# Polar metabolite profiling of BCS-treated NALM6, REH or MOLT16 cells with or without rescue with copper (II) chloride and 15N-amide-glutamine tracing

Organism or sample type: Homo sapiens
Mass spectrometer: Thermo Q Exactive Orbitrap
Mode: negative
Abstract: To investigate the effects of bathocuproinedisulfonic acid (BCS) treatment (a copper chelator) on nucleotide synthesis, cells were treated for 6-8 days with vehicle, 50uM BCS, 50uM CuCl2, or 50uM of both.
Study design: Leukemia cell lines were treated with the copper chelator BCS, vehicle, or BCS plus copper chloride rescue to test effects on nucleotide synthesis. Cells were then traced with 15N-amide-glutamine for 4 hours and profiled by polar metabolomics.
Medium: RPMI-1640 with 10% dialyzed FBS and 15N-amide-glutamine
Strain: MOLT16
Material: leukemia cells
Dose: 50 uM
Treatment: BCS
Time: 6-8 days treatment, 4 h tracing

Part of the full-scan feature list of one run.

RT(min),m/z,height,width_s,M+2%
3.91,257.952,9.3e5,10,-
3.91,641.946,7.1e5,6,-
3.91,231.996,5.4e5,4,-
3.94,150.987,7.1e5,9,-
3.94,230.996,6.6e5,6,-
3.94,173.027,6.4e5,6,-
3.94,258.873,6.2e5,11,-
3.94,275.013,5.1e5,7,-
3.94,230.004,4.3e5,6,-
3.96,395.015,1.0e6,6,-
3.98,153.990,1.5e6,17,-
3.98,87.996,9.5e5,10,-
3.98,236.969,6.9e5,12,-
3.98,152.940,5.6e5,6,-
4.01,367.007,1.5e6,8,-
4.01,108.005,9.5e5,14,-
4.01,258.020,9.1e5,5,-
4.01,136.996,9.0e5,6,-
4.01,243.991,5.6e5,4,-
4.01,396.177,4.6e5,4,-
4.03,257.939,1.2e6,19,-
4.03,170.993,1.0e6,6,-
4.03,229.955,8.9e5,6,-
4.03,140.052,8.1e5,9,-
4.06,138.993,1.9e6,16,-
4.06,258.012,1.6e6,8,-
4.06,247.978,1.6e6,5,-
4.06,128.966,1.4e6,49,-
4.06,138.944,1.2e6,13,-
4.06,87.997,1.2e6,7,-
4.06,127.973,1.1e6,6,-
4.06,306.841,8.8e5,9,-
4.06,260.096,8.4e5,10,-
4.08,277.990,2.2e6,5,-
4.08,259.096,1.4e6,7,-
4.08,257.934,1.1e6,6,-
4.08,213.988,9.9e5,6,-
4.08,364.992,6.9e5,8,-
4.08,274.001,6.7e5,4,-
4.11,176.985,1.3e6,16,-
4.13,207.983,1.7e6,20,-
4.13,80.965,1.5e6,7,-
4.13,173.027,1.3e6,6,-
4.13,244.008,6.4e5,10,-
4.15,206.991,2.1e6,16,-
4.15,625.950,2.1e6,4,-
4.15,307.002,1.9e6,10,-
4.15,139.025,1.7e6,19,-
4.15,218.991,1.5e6,9,-
4.15,198.987,1.4e6,9,-
4.15,222.983,1.3e6,7,-
4.15,258.874,1.1e6,12,-
4.17,395.016,1.6e6,9,-
4.18,394.924,2.0e6,9,-
4.18,261.990,1.8e6,18,-
4.18,138.944,1.6e6,7,-
4.18,108.005,1.6e6,20,-
4.20,154.998,1.7e6,12,-
4.23,153.990,1.9e6,9,-
4.23,340.954,1.4e6,3,-
4.23,243.991,1.3e6,6,-
4.23,176.985,1.2e6,7,-
4.23,219.984,1.1e6,7,-
4.23,339.962,1.0e6,9,-
4.23,230.996,1.0e6,12,-
4.23,78.906,1.0e6,10,-
4.23,306.840,9.6e5,6,-
4.25,258.187,5.0e5,14,-
4.25,140.992,1.7e6,7,-
4.25,258.029,1.5e6,4,-
4.25,641.945,1.5e6,3,-
4.25,154.995,1.5e6,7,-
4.25,245.972,1.3e6,7,-
4.25,259.868,1.2e6,13,-
4.25,416.948,1.2e6,6,-
4.25,263.972,1.1e6,19,-
4.25,260.090,9.9e5,10,-
4.25,114.970,8.3e5,7,-
4.25,230.081,8.0e5,6,-
4.27,259.999,7.3e5,6,-
4.27,257.934,1.9e6,6,-
4.27,155.968,1.7e6,16,-
4.27,258.875,1.3e6,13,-
4.27,198.015,1.3e6,12,-
4.27,364.992,9.0e5,10,-
4.30,138.944,1.5e6,7,-
4.30,202.015,1.2e6,9,-
4.30,200.984,1.2e6,10,-
4.35,147.016,1.5e6,12,-
4.35,233.978,1.4e6,13,-
4.35,258.012,1.4e6,9,-
4.35,396.177,8.5e5,7,-
4.37,382.966,2.2e6,10,-
4.37,258.020,1.5e6,6,-
4.37,262.978,1.2e6,4,-
4.37,293.968,9.0e5,6,-
4.39,395.008,1.6e6,20,-
4.39,257.940,1.3e6,8,-
4.40,138.944,1.8e6,10,-
4.40,259.964,1.7e6,14,-
4.40,259.966,1.5e6,16,-
4.40,310.978,1.5e6,12,-
4.40,306.845,1.4e6,10,-
4.40,78.906,1.1e6,7,-
4.41,394.916,1.2e6,4,-
4.42,309.994,1.5e6,7,-
4.42,259.966,1.5e6,6,-
4.42,302.015,1.2e6,5,-
4.42,275.014,8.3e5,6,-
4.44,215.988,2.2e6,22,-
4.47,154.996,2.1e6,14,-
4.47,182.011,1.3e6,9,-
4.47,257.936,8.5e5,4,-
4.49,258.028,1.7e6,11,-
4.49,230.996,1.9e6,6,-
4.49,422.998,1.3e6,7,-
4.49,246.970,1.2e6,16,-
4.49,275.013,1.1e6,9,-
4.51,307.000,1.2e6,6,-
4.52,277.990,1.5e6,10,-
4.52,429.936,1.4e6,6,-
4.54,302.015,1.5e6,7,-
4.54,260.091,1.4e6,3,-
4.54,247.978,1.4e6,10,-
4.56,257.940,1.9e6,10,-
4.56,625.951,1.5e6,4,-
4.56,259.963,1.2e6,3,-
4.59,215.988,2.2e6,7,-
4.59,176.019,2.1e6,7,-
4.59,259.875,9.9e5,17,-
4.61,259.998,9.5e5,9,-
4.61,229.895,1.1e6,8,-
4.64,76.748,1.3e6,7,-
4.66,258.875,2.0e6,12,-
4.66,200.985,1.7e6,12,-
4.66,258.025,1.6e6,7,-
4.66,263.972,1.3e6,9,-
4.66,234.977,1.1e6,6,-
4.71,94.981,1.8e6,10,-
4.71,230.996,1.7e6,5,-
4.73,257.943,1.9e6,12,-
4.73,141.987,1.6e6,7,-
4.73,306.840,1.6e6,3,-
4.73,259.966,1.5e6,10,-
4.73,243.991,1.4e6,9,-
4.73,246.970,1.2e6,16,-
4.73,275.013,1.2e6,7,-
4.73,244.008,1.1e6,6,-
4.73,396.175,1.1e6,6,-
4.76,205.983,1.1e6,6,-
4.78,274.001,1.2e6,16,-
4.81,286.972,2.1e6,6,-
4.81,258.876,1.5e6,8,-
4.82,261.222,9.7e5,45,-
4.83,257.939,2.0e6,5,-
4.87,307.000,1.7e6,9,-
4.88,108.005,1.9e6,22,-
4.88,198.987,1.8e6,12,-
4.88,257.935,1.6e6,7,-
4.88,309.994,1.5e6,6,-
4.88,310.978,1.5e6,10,-
4.90,306.971,2.2e6,4,-
4.90,200.984,1.7e6,6,-
4.90,260.095,1.6e6,9,-
4.90,153.947,1.3e6,6,-
4.93,208.974,1.8e6,6,-
4.93,262.978,1.6e6,14,-
4.95,394.917,1.8e6,6,-
4.95,258.016,2.1e6,4,-
4.95,155.978,2.0e6,7,-
4.95,259.964,1.9e6,17,-
4.95,257.936,1.7e6,3,-
4.95,176.019,1.6e6,13,-
4.95,227.012,1.3e6,7,-
4.98,258.012,2.0e6,16,-
4.98,275.013,1.7e6,7,-
4.98,236.969,1.1e6,9,-
5.00,205.983,1.7e6,6,-
5.02,247.978,2.1e6,6,-
5.02,243.991,1.9e6,7,-
5.02,259.096,1.9e6,28,-
5.02,307.127,1.7e6,7,-
5.05,307.130,2.0e6,12,-
5.05,78.906,1.5e6,33,-
5.05,197.007,1.4e6,6,-
5.07,306.841,2.0e6,13,-
5.07,218.991,1.7e6,13,-
5.07,259.964,1.3e6,4,-
5.09,309.994,1.4e6,12,-
5.10,260.090,1.3e6,17,-
5.12,364.992,1.7e6,9,-
5.12,258.876,1.6e6,20,-
5.12,263.972,1.6e6,7,-
5.12,306.846,1.5e6,5,-
5.12,230.081,1.1e6,6,-
5.14,261.222,1.1e6,45,-
5.14,274.001,1.8e6,7,-
5.17,286.972,2.0e6,10,-
5.17,215.988,2.0e6,6,-
5.17,147.016,1.8e6,6,-
5.17,151.995,1.6e6,10,-
5.17,260.096,1.5e6,10,-
5.17,76.748,1.0e6,6,-
5.19,139.025,2.1e6,10,-
5.19,259.966,1.6e6,9,-
5.21,395.015,2.0e6,4,-
5.21,259.998,1.1e6,6,-
5.22,275.014,1.4e6,9,-
5.24,307.000,1.9e6,6,-
5.24,155.978,2.1e6,7,-
5.26,396.178,1.4e6,10,-
5.29,307.129,2.2e6,17,-
5.29,427.941,2.0e6,9,-
5.29,243.991,1.9e6,20,-
5.29,78.906,1.5e6,9,-
5.29,303.007,1.4e6,7,-
5.31,258.187,7.3e5,26,-
5.31,302.015,2.0e6,9,-
5.31,227.012,1.7e6,6,-
5.31,108.005,1.7e6,13,-
5.36,305.979,2.1e6,20,-
5.36,205.983,2.1e6,9,-
5.36,259.095,2.0e6,23,-
5.36,625.950,1.3e6,9,-
5.38,277.944,1.8e6,6,-
5.38,364.992,1.4e6,9,-
5.39,307.127,2.2e6,15,-
5.39,306.841,2.0e6,23,-
5.39,310.986,9.8e5,6,-
5.41,380.986,1.4e6,4,-
5.43,230.996,1.8e6,10,-
5.43,260.095,1.7e6,21,-
5.46,277.984,1.4e6,6,-
5.48,176.019,2.1e6,7,-
5.48,263.972,2.1e6,10,-
5.48,310.978,1.8e6,29,-
5.48,78.906,1.7e6,16,-
5.48,246.970,1.3e6,4,-
5.48,260.090,1.1e6,6,-
5.51,286.972,2.1e6,6,-
5.51,151.995,1.7e6,7,-
5.51,380.986,1.3e6,6,-
5.53,259.966,1.7e6,7,-
5.55,395.941,2.2e6,10,-
5.55,108.005,2.0e6,13,-
5.55,202.015,1.8e6,9,-
5.55,302.015,1.3e6,6,-
5.58,200.985,1.9e6,13,-
5.58,244.008,9.1e5,4,-
5.60,147.016,2.2e6,7,-
5.60,259.871,2.0e6,29,-
5.60,309.993,1.6e6,6,-
5.60,257.935,1.5e6,10,-
5.60,126.970,1.3e6,6,-
5.62,394.924,2.2e6,7,-
5.63,307.129,2.1e6,5,-
5.63,257.943,1.6e6,9,-
5.63,243.991,1.5e6,7,-
5.63,227.012,8.9e5,9,-
5.65,257.952,2.2e6,8,-
5.65,246.986,2.2e6,4,-
5.65,189.980,2.0e6,7,-
5.65,260.089,1.5e6,4,-
5.68,173.027,1.7e6,6,-
5.68,258.876,1.5e6,10,-
5.68,123.017,1.3e6,6,-
5.68,395.760,1.2e6,4,-
5.69,230.996,1.3e6,4,-
5.70,138.945,1.9e6,10,-
5.70,228.009,1.8e6,9,-
5.70,259.868,1.1e6,12,-
5.72,258.012,1.0e6,4,-
5.72,259.874,1.0e6,9,-
5.75,198.015,1.9e6,29,-
5.75,140.992,1.6e6,6,-
5.75,276.017,1.3e6,6,-
5.75,205.983,8.9e5,6,-
5.75,259.964,8.2e5,10,-
5.75,212.076,7.2e5,6,-
5.77,594.979,2.2e6,6,-
5.77,394.763,1.9e6,10,-
5.77,182.996,1.6e6,22,-
5.77,243.991,1.0e6,3,-
5.80,228.009,8.7e5,4,-
5.82,154.998,1.5e6,12,-
5.82,138.993,1.5e6,15,-
5.82,259.972,1.2e6,15,-
5.82,140.992,1.1e6,9,-
5.82,138.944,9.5e5,13,-
5.82,259.967,7.7e5,12,-
5.82,154.983,7.6e5,6,-
5.82,151.995,7.2e5,13,-
5.84,625.950,1.4e6,8,-
5.84,641.946,8.2e5,10,-
5.84,310.978,5.6e5,3,-
5.84,307.004,2.0e6,16,-
5.84,183.001,1.5e6,25,-
5.84,338.958,8.2e5,4,-
5.84,292.966,7.8e5,6,-
5.84,307.127,7.5e5,10,-
5.84,117.021,6.3e5,6,-
5.87,137.106,2.2e6,19,-
5.87,123.017,1.8e6,20,-
5.87,263.972,5.5e5,6,-
5.87,260.089,5.2e5,7,-
5.87,396.178,4.8e5,7,-
5.89,89.025,2.2e6,65,-
5.89,197.978,1.6e6,7,-
5.89,416.948,1.5e6,9,-
5.89,212.019,1.0e6,20,-
5.89,199.991,7.6e5,6,-
5.89,587.997,7.5e5,4,-
5.89,183.989,7.5e5,6,-
5.89,257.952,6.3e5,4,-
5.89,395.758,5.9e5,9,-
5.89,200.985,5.9e5,6,-
5.89,260.094,4.5e5,10,-
5.92,175.487,1.3e6,13,-
5.92,188.985,1.3e6,9,-
5.92,247.978,6.4e5,9,-
5.92,259.095,5.2e5,15,-
5.92,242.177,5.0e5,8,-
5.94,177.980,1.5e6,19,-
5.94,87.997,1.4e6,10,-
5.94,155.978,7.1e5,13,-
5.94,233.987,6.1e5,10,-
5.94,310.978,5.9e5,13,-
5.94,366.987,5.8e5,5,-
5.94,258.874,5.7e5,10,-
5.94,286.972,5.1e5,12,-
5.96,258.186,1.9e5,10,-
5.97,164.019,1.6e6,10,-
5.97,198.003,1.4e6,17,-
5.97,214.996,1.3e6,9,-
5.97,126.970,1.0e6,22,-
5.97,294.994,7.1e5,7,-
5.97,277.944,4.6e5,12,-
5.97,283.265,4.2e5,4,-
5.99,277.991,1.4e6,3,-
5.99,307.000,1.3e6,6,-
5.99,258.024,7.0e5,7,-
5.99,257.935,6.9e5,10,-
5.99,244.008,5.8e5,7,-
6.01,394.763,1.8e6,4,-
6.01,306.847,5.4e5,4,-
6.01,307.131,5.1e5,6,-
6.01,257.956,9.2e5,12,-
6.01,258.012,7.4e5,3,-
6.04,106.997,1.8e6,6,-
6.04,94.996,1.4e6,10,-
6.04,394.916,8.6e5,9,-
6.04,198.987,7.5e5,13,-
6.04,257.950,7.2e5,5,-
6.04,188.985,7.2e5,15,-
6.04,243.991,6.6e5,7,-
6.06,594.979,1.9e6,3,-
6.06,427.940,1.8e6,3,-
6.06,321.985,1.7e6,3,-
6.06,379.979,1.4e6,20,-
6.06,428.933,1.1e6,12,-
6.06,395.023,5.5e5,6,-
6.06,395.759,5.2e5,7,-
6.06,378.970,3.8e5,12,-
6.06,152.986,1.5e6,7,-
6.06,395.015,1.2e6,16,-
6.06,167.990,1.0e6,4,-
6.06,184.024,8.5e5,19,-
6.06,336.020,7.2e5,13,-
6.06,78.906,5.1e5,6,-
6.08,426.954,6.0e5,25,-
6.09,395.178,1.7e6,6,-
6.09,213.983,1.2e6,20,-
6.09,199.992,7.5e5,9,-
6.09,165.998,7.3e5,6,-
6.09,247.978,5.4e5,3,-
6.09,258.874,4.4e5,13,-
6.09,259.964,2.7e5,6,-
6.11,242.177,3.8e5,10,-
6.13,257.870,2.1e6,3,-
6.13,212.076,1.2e6,48,-
6.13,197.978,9.6e5,20,-
6.13,262.984,9.6e5,3,-
6.16,230.009,7.0e5,8,-
6.16,337.014,4.4e5,7,-
6.18,321.985,1.7e6,3,-
6.18,277.996,1.6e6,3,-
6.18,307.004,1.5e6,5,-
6.18,115.005,4.8e5,6,-
6.18,153.947,4.7e5,12,-
6.21,85.030,1.7e6,29,-
6.21,102.020,1.4e6,25,-
6.21,197.482,8.7e5,20,-
6.21,109.042,6.7e5,13,-
6.21,257.939,4.8e5,6,-
6.21,259.871,2.8e5,6,-
6.23,307.125,3.6e5,6,-
6.23,145.016,2.1e6,12,-
6.23,106.997,1.5e6,9,-
6.23,83.014,9.0e5,22,-
6.23,347.026,8.2e5,15,-
